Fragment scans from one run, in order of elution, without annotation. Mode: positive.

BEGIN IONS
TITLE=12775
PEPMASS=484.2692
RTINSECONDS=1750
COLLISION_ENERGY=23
484.2747 100
88.9787 59
198.8250 44
116.9843 41
END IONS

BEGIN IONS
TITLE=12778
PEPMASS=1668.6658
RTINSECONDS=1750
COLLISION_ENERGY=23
202.0892 100
925.8381 73
1559.1224 73
302.8571 70
151.4153 70
1316.7548 67
161.3055 66
END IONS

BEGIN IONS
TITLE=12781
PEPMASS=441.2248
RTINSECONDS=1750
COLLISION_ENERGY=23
441.2242 100
87.9881 4
342.9785 4
332.0399 3
END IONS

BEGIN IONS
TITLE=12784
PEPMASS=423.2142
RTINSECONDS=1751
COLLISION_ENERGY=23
202.0894 100
68.7561 68
147.5691 65
83.8541 63
85.7548 59
200.3454 59
120.4575 56
182.7215 55
134.1887 54
408.7855 54
352.4321 52
147.5761 52
58.1640 52
153.2962 52
END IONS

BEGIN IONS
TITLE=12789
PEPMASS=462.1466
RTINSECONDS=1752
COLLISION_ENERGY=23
288.6462 100
97.6282 92
255.2328 88
63.2556 87
298.3789 84
179.9022 83
93.1888 81
333.6697 79
268.3698 78
84.7203 75
END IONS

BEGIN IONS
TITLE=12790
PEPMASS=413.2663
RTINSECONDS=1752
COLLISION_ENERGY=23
413.2651 100
246.7933 19
339.2952 15
120.1438 15
280.9926 14
139.9643 14
END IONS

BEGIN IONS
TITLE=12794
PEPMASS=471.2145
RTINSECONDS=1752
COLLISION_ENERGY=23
471.2128 100
228.9642 26
363.0459 23
66.9273 21
321.0466 21
238.2083 20
281.9912 19
END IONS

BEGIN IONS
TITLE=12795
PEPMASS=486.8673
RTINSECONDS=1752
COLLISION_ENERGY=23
315.3107 100
108.9075 94
108.0427 92
52.9983 86
200.8727 85
194.2278 84
170.2173 83
53.9409 80
END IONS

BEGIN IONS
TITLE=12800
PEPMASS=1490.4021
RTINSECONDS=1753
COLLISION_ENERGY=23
228.9583 100
228.9737 90
1065.4678 46
353.7233 46
496.3200 44
778.5385 42
981.6382 42
239.2833 42
728.7424 40
251.8221 40
590.7874 39
END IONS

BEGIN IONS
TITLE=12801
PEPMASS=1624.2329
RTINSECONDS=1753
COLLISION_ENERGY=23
202.0892 100
228.9645 85
1021.0618 72
733.8686 68
369.1080 64
664.2335 64
244.6070 59
585.2232 58
505.7233 56
251.3052 55
188.0216 54
END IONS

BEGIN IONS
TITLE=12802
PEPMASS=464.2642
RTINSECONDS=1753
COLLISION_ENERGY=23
61.2069 100
95.1417 98
67.8080 96
59.2829 95
178.9996 94
126.2262 87
454.9383 86
241.0856 84
149.3964 83
137.5117 78
END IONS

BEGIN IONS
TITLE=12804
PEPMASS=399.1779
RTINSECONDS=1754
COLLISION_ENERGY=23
399.1777 100
51.0341 2
175.1710 2
109.0419 2
84.1081 2
END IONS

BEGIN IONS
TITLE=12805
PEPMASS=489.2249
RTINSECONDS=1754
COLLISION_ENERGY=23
489.2253 100
228.9655 7
88.9782 6
198.1530 6
391.8010 5
306.7938 5
304.0602 5
END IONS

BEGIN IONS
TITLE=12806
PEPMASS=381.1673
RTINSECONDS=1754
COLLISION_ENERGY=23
381.1671 100
172.8845 7
67.0191 7
88.9781 6
240.1773 6
END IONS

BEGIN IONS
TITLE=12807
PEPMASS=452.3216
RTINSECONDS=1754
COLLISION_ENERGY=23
176.9113 100
193.3803 88
130.8723 79
303.7050 76
132.6958 71
132.2812 71
58.8022 71
142.7641 68
193.7419 67
58.4583 62
141.7589 62
END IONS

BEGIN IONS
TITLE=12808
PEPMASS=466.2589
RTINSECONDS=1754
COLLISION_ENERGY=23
228.9636 100
89.0885 84
76.0032 83
365.3864 76
END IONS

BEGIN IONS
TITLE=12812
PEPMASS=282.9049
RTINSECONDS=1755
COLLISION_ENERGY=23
105.0537 100
115.0950 90
92.1014 89
106.9840 83
END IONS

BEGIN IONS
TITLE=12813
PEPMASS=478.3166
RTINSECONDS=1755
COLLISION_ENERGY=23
165.3791 100
174.3150 92
209.5515 83
274.1354 82
328.0017 77
80.7223 75
117.2232 74
128.8638 73
END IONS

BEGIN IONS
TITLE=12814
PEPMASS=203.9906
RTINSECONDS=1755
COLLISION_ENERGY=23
203.9906 100
90.9508 20
154.1101 19
150.0607 17
100.9883 17
83.0612 16
END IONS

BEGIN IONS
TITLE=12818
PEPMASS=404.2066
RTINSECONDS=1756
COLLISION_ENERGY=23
203.8122 100
84.0414 92
58.9421 90
62.0646 85
END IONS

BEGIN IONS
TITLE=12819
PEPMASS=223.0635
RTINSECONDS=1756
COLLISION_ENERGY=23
223.0637 100
86.9317 23
187.8066 20
END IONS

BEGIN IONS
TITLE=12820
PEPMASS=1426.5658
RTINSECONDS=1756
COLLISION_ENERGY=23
202.0894 100
445.3665 62
968.4182 58
207.8088 57
234.2646 56
528.9802 55
359.2056 54
270.8822 53
END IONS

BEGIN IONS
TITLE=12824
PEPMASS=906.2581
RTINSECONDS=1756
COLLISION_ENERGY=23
429.0898 100
359.0281 74
202.0893 66
355.0687 49
434.4134 42
508.3247 40
347.8497 39
401.9897 36
228.9573 36
220.1344 34
563.9841 34
186.2082 32
END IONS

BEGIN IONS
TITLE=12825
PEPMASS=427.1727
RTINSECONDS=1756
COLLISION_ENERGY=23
427.1739 100
228.9693 93
202.0895 35
102.0447 21
236.8056 21
127.0542 21
62.0350 20
399.9955 20
168.9791 20
257.9496 19
END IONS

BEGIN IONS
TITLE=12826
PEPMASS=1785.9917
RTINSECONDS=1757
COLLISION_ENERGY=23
202.0776 100
436.8955 30
401.6719 27
201.9705 26
203.0848 25
1051.9521 23
174.0944 21
157.1160 21
397.5891 21
534.5094 20
END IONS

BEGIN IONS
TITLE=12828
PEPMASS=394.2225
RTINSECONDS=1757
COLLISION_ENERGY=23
202.0778 100
384.0133 19
131.0108 19
170.1110 18
298.6846 18
141.1640 17
END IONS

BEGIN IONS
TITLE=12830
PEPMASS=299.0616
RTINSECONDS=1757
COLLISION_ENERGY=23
228.9661 100
202.0778 92
285.3314 25
120.9519 22
293.0648 21
286.2861 17
END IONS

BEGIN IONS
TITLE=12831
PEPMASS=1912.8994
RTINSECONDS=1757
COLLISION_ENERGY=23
228.9660 100
202.0781 89
291.4124 29
1833.7958 29
413.1143 28
1387.8333 27
160.9449 27
161.5748 24
332.9435 23
303.0535 23
150.1404 22
289.6869 19
END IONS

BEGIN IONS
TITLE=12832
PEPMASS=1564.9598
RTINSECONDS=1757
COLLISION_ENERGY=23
202.0780 100
325.9041 18
999.5188 16
322.2868 16
1189.1825 15
805.8452 15
249.8864 14
1113.0358 14
288.0565 14
156.2309 13
547.8110 13
515.8716 13
440.6381 13
END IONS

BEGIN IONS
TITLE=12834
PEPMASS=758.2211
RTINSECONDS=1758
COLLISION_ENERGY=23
299.0617 100
503.1079 62
429.0892 60
355.0701 48
415.0369 45
281.0513 39
359.0287 38
202.0782 27
221.0850 22
239.0954 19
341.0181 15
149.0450 15
225.0436 10
167.0555 10
END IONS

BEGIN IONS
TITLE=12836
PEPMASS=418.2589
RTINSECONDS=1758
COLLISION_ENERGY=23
202.0776 100
203.0812 23
63.9876 22
66.9313 20
135.8669 20
403.1544 19
67.0311 18
END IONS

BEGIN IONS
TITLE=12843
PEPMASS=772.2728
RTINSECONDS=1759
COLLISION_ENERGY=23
202.0778 100
80.9480 20
284.7805 14
87.0188 14
END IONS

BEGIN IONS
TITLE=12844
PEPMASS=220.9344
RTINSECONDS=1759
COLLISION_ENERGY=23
202.0774 100
90.9767 69
88.9784 21
116.1525 19
59.0625 18
END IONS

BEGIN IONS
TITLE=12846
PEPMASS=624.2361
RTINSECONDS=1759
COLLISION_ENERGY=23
238.0505 100
88.9780 98
373.6924 93
608.4067 93
296.2866 88
151.8848 87
265.9481 87
473.0907 86
533.2659 81
346.3437 78
END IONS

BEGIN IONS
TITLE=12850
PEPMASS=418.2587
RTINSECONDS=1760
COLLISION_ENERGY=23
88.9781 100
75.9536 86
299.7376 85
379.4400 81
292.9284 78
END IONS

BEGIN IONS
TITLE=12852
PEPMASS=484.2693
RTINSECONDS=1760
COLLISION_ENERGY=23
228.9667 100
484.2747 89
250.3039 52
199.2279 50
201.2045 45
END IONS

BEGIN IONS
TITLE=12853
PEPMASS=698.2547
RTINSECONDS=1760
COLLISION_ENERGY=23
295.1034 100
413.0630 77
308.9130 76
74.9396 66
104.8817 66
219.8699 65
END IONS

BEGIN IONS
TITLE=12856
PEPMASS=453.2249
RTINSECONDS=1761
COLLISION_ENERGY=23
453.2243 100
134.9436 25
172.8174 25
329.0917 25
97.0086 25
141.8229 22
94.0070 21
END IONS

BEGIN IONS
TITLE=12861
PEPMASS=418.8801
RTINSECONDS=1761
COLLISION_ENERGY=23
229.8376 100
390.0869 99
116.8446 95
405.8864 95
241.7826 95
403.2791 94
83.0595 93
END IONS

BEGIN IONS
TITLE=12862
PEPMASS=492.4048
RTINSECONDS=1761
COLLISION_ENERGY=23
396.5309 100
72.0872 94
56.7976 94
59.4440 90
89.1478 89
121.6368 86
81.1533 86
72.4033 85
151.4421 84
264.2119 84
127.6927 82
57.2168 81
102.4013 79
127.2470 78
END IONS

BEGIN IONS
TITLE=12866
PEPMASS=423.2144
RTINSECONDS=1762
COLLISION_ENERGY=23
423.2137 100
231.1252 6
396.4135 6
177.2081 6
333.7650 6
69.8928 6
367.7966 6
248.7166 5
230.1376 5
END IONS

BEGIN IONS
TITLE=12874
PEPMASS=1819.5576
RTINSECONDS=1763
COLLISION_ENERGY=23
249.5060 100
434.1840 90
793.6010 89
250.7400 89
1386.2321 89
335.2073 84
175.5667 83
251.6886 78
END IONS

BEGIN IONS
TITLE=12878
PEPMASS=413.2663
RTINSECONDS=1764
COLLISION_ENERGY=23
413.2666 100
394.9577 19
112.0206 17
60.0555 16
88.9786 15
END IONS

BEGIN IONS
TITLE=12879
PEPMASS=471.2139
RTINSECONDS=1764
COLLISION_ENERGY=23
471.2130 100
202.0895 32
228.9664 29
365.9997 18
358.9899 18
110.9787 17
85.9585 16
END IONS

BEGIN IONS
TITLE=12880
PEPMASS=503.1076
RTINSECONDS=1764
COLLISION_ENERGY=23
415.0365 100
299.0617 81
281.0512 50
225.8914 37
289.1164 32
149.0452 30
END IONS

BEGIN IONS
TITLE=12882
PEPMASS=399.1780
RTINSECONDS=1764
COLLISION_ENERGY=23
399.1774 100
318.9064 3
223.0247 2
197.9313 2
END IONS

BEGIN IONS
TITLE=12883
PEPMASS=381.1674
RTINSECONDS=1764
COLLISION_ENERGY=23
381.1672 100
244.9385 7
319.3296 6
305.0042 6
224.7551 6
228.9597 5
197.8828 5
END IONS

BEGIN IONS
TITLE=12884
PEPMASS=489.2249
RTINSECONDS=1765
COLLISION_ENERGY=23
489.2246 100
296.0327 6
454.0287 5
288.2265 5
88.9785 5
79.0665 5
END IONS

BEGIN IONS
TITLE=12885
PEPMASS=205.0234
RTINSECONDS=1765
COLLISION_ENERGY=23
205.0233 100
88.9782 20
80.9895 12
161.0562 11
END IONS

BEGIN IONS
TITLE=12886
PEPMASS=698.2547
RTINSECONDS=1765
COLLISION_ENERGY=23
624.2812 100
101.0946 98
103.8856 91
533.7529 85
283.9570 82
END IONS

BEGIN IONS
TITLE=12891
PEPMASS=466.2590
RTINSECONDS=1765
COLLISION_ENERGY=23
202.0895 100
228.9685 71
314.8112 65
138.1751 60
119.9811 58
209.2589 54
55.0737 53
94.1002 52
END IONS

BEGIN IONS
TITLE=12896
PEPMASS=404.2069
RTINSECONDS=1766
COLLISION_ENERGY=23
269.0012 100
132.9999 89
88.9783 87
317.0371 76
131.8596 76
END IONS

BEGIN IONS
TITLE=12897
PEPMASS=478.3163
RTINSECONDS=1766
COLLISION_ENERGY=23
119.1555 100
257.9142 96
135.8218 96
256.8879 94
END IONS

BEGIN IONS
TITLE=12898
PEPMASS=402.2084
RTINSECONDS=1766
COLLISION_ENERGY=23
330.0528 100
390.0699 95
105.0847 95
311.8689 94
51.0624 86
399.8124 82
END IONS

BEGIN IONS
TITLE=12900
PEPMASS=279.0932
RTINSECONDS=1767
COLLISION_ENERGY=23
279.0932 100
228.9681 12
86.9412 5
269.0901 5
53.9452 5
86.0854 5
END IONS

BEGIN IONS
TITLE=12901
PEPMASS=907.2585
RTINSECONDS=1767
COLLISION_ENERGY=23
228.9665 100
430.0875 66
355.0703 54
703.4701 54
107.9667 52
303.0727 52
512.5311 50
727.4232 47
283.3289 47
345.0396 47
593.5493 46
390.6792 46
528.3844 45
261.9905 44
END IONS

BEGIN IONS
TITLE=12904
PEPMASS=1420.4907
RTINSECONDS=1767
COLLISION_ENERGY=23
175.2139 100
530.3235 98
373.7829 93
221.8305 92
380.9726 91
254.2051 90
653.2575 87
382.1758 83
579.7980 82
324.7206 81
496.6646 80
END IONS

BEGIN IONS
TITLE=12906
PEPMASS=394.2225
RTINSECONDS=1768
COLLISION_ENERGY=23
202.0894 100
326.9210 71
306.9654 67
184.0063 66
332.3884 64
342.2057 62
269.7421 58
97.0898 57
310.2249 55
97.9641 54
END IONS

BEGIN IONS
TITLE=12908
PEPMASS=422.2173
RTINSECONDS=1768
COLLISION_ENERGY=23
254.2000 100
73.9009 95
50.9764 84
183.2002 79
END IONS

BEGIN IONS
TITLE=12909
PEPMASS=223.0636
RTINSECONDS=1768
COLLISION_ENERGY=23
223.0630 100
101.0338 20
207.0323 20
207.8408 19
199.9868 18
END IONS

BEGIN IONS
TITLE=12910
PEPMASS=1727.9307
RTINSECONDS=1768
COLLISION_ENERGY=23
1562.8765 100
191.6937 85
1302.4396 85
480.9609 83
1692.0166 82
599.9203 82
946.7194 79
543.0614 73
478.0486 70
END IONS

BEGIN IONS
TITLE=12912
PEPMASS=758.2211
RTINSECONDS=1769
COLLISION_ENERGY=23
299.0617 100
429.0885 70
503.1062 51
415.0361 43
281.0512 42
359.0285 39
355.0707 33
221.0846 18
239.0952 18
295.1029 16
149.0449 13
341.0185 12
225.0430 9
758.2171 9
END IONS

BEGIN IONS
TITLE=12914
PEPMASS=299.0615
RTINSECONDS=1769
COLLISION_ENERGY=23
225.1282 100
189.0867 71
163.8954 65
79.0553 65
END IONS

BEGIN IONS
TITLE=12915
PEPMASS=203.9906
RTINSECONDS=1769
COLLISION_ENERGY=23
203.9901 100
118.0761 22
62.8956 17
60.0326 16
END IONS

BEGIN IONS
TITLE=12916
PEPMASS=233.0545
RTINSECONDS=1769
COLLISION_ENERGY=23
233.0543 100
73.5463 19
124.6304 16
82.7197 16
111.5682 15
122.2028 15
152.2443 14
85.8323 13
89.3720 13
END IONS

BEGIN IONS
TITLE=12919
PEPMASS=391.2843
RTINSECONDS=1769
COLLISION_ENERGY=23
315.4405 100
74.6307 94
62.6767 90
269.8813 90
51.2942 89
89.9051 85
50.5916 83
END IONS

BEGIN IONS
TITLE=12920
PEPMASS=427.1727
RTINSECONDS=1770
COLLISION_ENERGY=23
427.1735 100
202.0894 29
185.0280 20
287.9186 18
346.1039 18
305.1000 18
332.8885 18
228.8596 17
END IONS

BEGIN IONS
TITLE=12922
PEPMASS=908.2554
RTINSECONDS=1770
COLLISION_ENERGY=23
202.0895 100
407.7372 58
845.8497 55
564.1384 55
201.0677 52
695.3329 52
END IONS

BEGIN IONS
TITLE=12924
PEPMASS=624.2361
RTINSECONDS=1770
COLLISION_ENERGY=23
85.9682 100
502.9650 93
133.9846 92
88.9783 91
250.8828 90
END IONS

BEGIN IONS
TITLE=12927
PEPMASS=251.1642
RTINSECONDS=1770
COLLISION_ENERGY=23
251.1639 100
135.0806 56
228.9724 48
228.9576 41
165.9321 22
160.8280 21
170.9316 20
117.9289 19
END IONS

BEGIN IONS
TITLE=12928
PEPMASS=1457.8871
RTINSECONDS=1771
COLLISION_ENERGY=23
898.5975 100
406.2078 86
888.6415 81
333.9114 79
359.9431 79
END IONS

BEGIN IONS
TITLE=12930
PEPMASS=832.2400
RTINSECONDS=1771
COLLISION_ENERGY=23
355.0692 100
299.0611 27
228.9635 13
415.0385 12
281.0519 11
773.6245 10
239.0952 10
259.1930 10
196.9040 9
END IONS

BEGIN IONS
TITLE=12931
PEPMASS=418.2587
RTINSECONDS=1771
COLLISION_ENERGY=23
88.9784 100
228.9675 90
208.1478 80
231.8444 74
220.9373 70
102.0210 69
108.8974 67
215.0686 59
END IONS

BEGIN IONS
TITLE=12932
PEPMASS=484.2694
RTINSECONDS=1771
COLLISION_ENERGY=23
484.2750 100
228.9697 57
342.8421 30
65.9649 27
END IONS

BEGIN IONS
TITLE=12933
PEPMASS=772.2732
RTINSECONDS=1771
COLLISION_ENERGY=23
239.0949 100
232.8931 98
97.9891 97
530.4748 92
213.2504 81
END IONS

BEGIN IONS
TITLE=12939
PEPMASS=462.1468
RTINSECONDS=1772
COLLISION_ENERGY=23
419.7366 100
68.9727 98
452.3729 92
236.1293 90
71.9093 89
129.8351 84
END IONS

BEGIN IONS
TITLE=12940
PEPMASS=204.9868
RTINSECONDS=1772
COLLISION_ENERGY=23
204.9870 100
202.0773 55
88.9783 20
162.8539 12
203.0845 11
183.9414 11
177.7801 10
76.0500 10
58.9190 10
END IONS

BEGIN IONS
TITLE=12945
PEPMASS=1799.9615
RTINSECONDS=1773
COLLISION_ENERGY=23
202.0777 100
1768.3873 30
1235.6985 26
329.7256 25
271.4861 24
973.1131 24
1441.5638 23
1627.3263 23
452.4130 23
1271.3750 22
286.4722 22
179.8353 21
411.0039 21
239.1434 21
END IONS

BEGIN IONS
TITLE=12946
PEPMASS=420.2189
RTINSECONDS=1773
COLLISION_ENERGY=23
202.0773 100
304.3400 19
186.0618 19
98.0123 18
END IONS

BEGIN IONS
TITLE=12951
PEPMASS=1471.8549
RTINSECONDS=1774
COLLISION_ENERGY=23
202.0783 100
228.9657 30
1036.6160 27
261.1801 26
177.9883 23
742.6128 22
1231.9294 22
639.1563 22
END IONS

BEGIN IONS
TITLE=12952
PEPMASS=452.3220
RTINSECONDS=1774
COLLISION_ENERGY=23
202.0772 100
228.9704 24
108.2629 22
69.2173 21
313.6150 20
109.3990 20
85.5686 19
129.7801 19
183.5897 19
181.2802 19
53.2258 18
81.7868 18
74.1552 17
END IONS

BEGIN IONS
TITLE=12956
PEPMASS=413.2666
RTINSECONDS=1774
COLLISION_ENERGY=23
413.2657 100
202.0781 49
153.0080 11
64.9888 11
181.9301 10
END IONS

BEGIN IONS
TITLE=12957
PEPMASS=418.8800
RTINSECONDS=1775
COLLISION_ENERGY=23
202.0778 100
228.9707 42
107.0915 15
391.4482 15
203.0841 15
320.1101 14
183.1196 14
222.8518 14
53.0790 13
132.1618 13
390.0302 12
157.9650 12
377.8612 12
285.0719 12
END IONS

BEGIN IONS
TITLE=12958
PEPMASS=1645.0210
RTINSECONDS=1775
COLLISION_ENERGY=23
202.0778 100
203.0841 23
162.0716 23
853.0173 23
203.6849 22
205.2768 21
693.4116 21
631.6590 21
434.4996 20
198.4323 20
625.5802 20
356.1276 18
END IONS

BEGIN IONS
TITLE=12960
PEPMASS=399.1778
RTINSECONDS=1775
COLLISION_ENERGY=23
399.1775 100
228.9652 4
349.9350 2
180.8428 2
116.1067 2
END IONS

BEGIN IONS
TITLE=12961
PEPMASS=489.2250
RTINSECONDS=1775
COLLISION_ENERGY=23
489.2249 100
103.1168 6
96.9790 6
81.0888 5
82.8971 5
91.1245 5
179.9714 5
104.1318 5
377.8788 5
364.8575 5
62.8836 5
END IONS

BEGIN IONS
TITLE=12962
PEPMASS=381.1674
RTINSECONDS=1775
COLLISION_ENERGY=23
381.1671 100
228.9725 15
228.9576 10
229.0155 7
249.7444 7
300.1761 6
120.8473 6
91.8929 6
END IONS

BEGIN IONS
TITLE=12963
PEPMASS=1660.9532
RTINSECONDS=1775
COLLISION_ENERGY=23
228.9652 100
1589.0953 78
1074.9204 69
308.6997 67
192.1129 65
976.4522 64
1218.5977 64
874.0681 60
161.9876 53
END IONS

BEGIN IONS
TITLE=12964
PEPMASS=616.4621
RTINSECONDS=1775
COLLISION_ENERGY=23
482.2407 100
519.5703 78
131.9807 76
212.2008 75
262.7847 75
174.8497 70
101.0140 70
END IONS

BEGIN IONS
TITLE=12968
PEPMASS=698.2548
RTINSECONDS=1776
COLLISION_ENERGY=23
88.9782 100
221.0837 84
295.1034 77
135.9436 59
117.0760 58
580.9393 56
228.9616 56
633.7587 54
END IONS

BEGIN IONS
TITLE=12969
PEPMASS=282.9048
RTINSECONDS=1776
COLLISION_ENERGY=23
228.9660 100
211.9776 32
50.0238 25
END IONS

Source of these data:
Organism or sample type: Homo sapiens
MS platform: Thermo Orbitrap Exploris 240
Time: 48 hours post infection
Material: cultured fibroblast cells
Treatment: HCMV infection (TB40/E-GFP)
Strain: HFF-hTERT fibroblasts
Sample: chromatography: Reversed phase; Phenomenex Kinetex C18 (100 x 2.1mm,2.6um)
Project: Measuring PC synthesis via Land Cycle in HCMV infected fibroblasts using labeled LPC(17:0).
